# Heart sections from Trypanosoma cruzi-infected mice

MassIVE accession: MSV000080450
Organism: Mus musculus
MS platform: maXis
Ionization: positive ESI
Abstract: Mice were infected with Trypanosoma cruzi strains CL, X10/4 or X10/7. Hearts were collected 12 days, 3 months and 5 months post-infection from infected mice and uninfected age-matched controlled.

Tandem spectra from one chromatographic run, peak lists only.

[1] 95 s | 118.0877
intense [> 50 %]: 118.0876
moderate [15–50 %]: 77.0765 / 90.9497 / 91.0546

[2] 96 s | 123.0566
intense [> 50 %]: 80.0514 / 123.0564
moderate [15–50 %]: 96.0447
faint [≤ 15 %]: 78.0359 / 81.0547 / 86.9914 / 95.9523 / 106.0312 / 120.9642

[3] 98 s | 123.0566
intense [> 50 %]: 80.0508 / 123.0570
moderate [15–50 %]: 96.0455
faint [≤ 15 %]: 78.0352 / 78.9974 / 79.0429 / 97.0066 / 105.0463 / 106.0296 / 106.0735

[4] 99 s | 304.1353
intense [> 50 %]: 127.0416
moderate [15–50 %]: 83.0515 / 84.0488 / 84.0873 / 128.0448 / 142.9547 / 188.0134 / 188.0755 / 215.1373 / 287.9969
faint [≤ 15 %]: 86.0902 / 98.0621 / 98.9867 / 118.0634 / 127.0894 / 129.0725 / 130.0658 / 136.0656 / 146.0593 / 149.0091 / 149.1212 / 153.0416 / 168.0669 / 169.0786 / 170.9107 / 172.9477 / 173.0886 / 176.9429 / 178.9404 / 189.0237 / 202.0412 / 203.0193 / 236.9716 / 247.1153 / 265.0296 / 302.1776

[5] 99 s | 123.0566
intense [> 50 %]: 80.0512 / 123.0570
faint [≤ 15 %]: 78.0351 / 79.0418 / 81.0555 / 96.0463 / 105.0476 / 106.0298

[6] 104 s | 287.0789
intense [> 50 %]: 112.0539 / 136.0629
moderate [15–50 %]: 84.0449 / 119.0353 / 173.0898
faint [≤ 15 %]: 84.0792 / 95.0879 / 97.0278 / 107.0774 / 134.9746 / 141.1021 / 146.0594 / 149.0127 / 150.9643 / 151.9752 / 158.0257 / 160.9722 / 174.9911 / 178.9194 / 186.9241 / 188.9239 / 201.1275 / 204.0345 / 221.0333 / 232.9582 / 251.2131 / 273.0893

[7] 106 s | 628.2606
intense [> 50 %]: 110.0725
moderate [15–50 %]: 83.0611 / 93.0466 / 628.2601
faint [≤ 15 %]: 84.0608 / 84.0821 / 94.0474 / 95.0648 / 111.0765 / 112.0518 / 121.0390 / 138.0635 / 151.0200 / 165.0882 / 171.0072 / 181.1072 / 182.1157 / 190.0720 / 231.0667 / 237.9010 / 253.0972 / 254.8529 / 262.1523 / 302.1499 / 327.8660 / 350.1152 / 368.1195 / 368.9027 / 418.8699 / 492.1253 / 499.2076 / 509.7164 / 519.0389 / 519.9970 / 521.0871 / 626.7142

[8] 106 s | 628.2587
intense [> 50 %]: 110.0724
faint [≤ 15 %]: 83.0603 / 93.0457 / 94.0472 / 95.0617 / 111.0713 / 131.9947 / 136.0619 / 136.0922 / 176.0823 / 181.1114 / 207.0890 / 235.0864 / 238.1113 / 244.0940 / 253.0936 / 254.0891 / 258.1208 / 264.9982 / 271.0020 / 304.0874 / 311.8764 / 350.1036 / 368.1203 / 370.1117 / 372.1702 / 400.1377 / 405.8728 / 434.9427 / 448.8601 / 453.2263 / 476.1153 / 481.2065 / 500.1745 / 563.9426 / 628.2585

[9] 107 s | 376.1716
intense [> 50 %]: 86.0979
moderate [15–50 %]: 84.0458 / 84.0811 / 102.0553 / 119.0789 / 130.0522 / 136.0368 / 141.1031 / 153.0039 / 154.0484 / 156.1008 / 201.1240 / 220.0020
faint [≤ 15 %]: 80.9494 / 88.0384 / 89.0371 / 98.0208 / 100.0423 / 104.1103 / 130.0891 / 140.9844 / 152.0529 / 153.0434 / 157.1101 / 167.9505 / 174.9811 / 185.0157 / 190.9633 / 205.9653 / 211.9201 / 238.9920 / 278.9815 / 310.0428 / 344.1208

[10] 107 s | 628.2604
intense [> 50 %]: 110.0725
moderate [15–50 %]: 136.0870 / 253.0985
faint [≤ 15 %]: 83.0621 / 87.0951 / 97.0266 / 111.0562 / 111.0760 / 137.0845 / 138.0663 / 140.0829 / 172.0599 / 181.1104 / 222.0831 / 225.1011 / 231.0582 / 239.1023 / 249.8253 / 254.1004 / 254.2513 / 254.9472 / 282.1761 / 289.0941 / 350.1082 / 352.9938 / 355.1795 / 368.1212 / 406.9477 / 453.1993 / 460.7762 / 465.6969 / 481.2026 / 482.2092 / 536.9500 / 538.0482 / 628.2586

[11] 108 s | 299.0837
intense [> 50 %]: 136.0618
moderate [15–50 %]: 119.0372
faint [≤ 15 %]: 84.0807 / 85.0771 / 86.1035 / 97.0316 / 110.0717 / 137.0669 / 138.9601 / 145.0847 / 155.0825 / 172.0982 / 173.1554 / 175.0307 / 185.1336 / 186.8962 / 187.0280 / 196.1405 / 203.9399 / 207.1265 / 209.0330 / 217.0455 / 224.9819 / 228.0551 / 234.9759 / 259.1284 / 263.2356 / 269.1172 / 292.8660

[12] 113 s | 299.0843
intense [> 50 %]: 136.0634
moderate [15–50 %]: 84.0805
faint [≤ 15 %]: 82.0667 / 84.9608 / 86.1002 / 88.0398 / 90.9031 / 94.0424 / 97.0326 / 98.9830 / 108.9138 / 110.0699 / 114.9707 / 119.0365 / 133.0118 / 137.0473 / 137.0697 / 138.9895 / 141.0527 / 143.0663 / 143.9939 / 146.9981 / 187.1069 / 199.8927 / 208.9770 / 209.0124 / 214.0132 / 259.0609
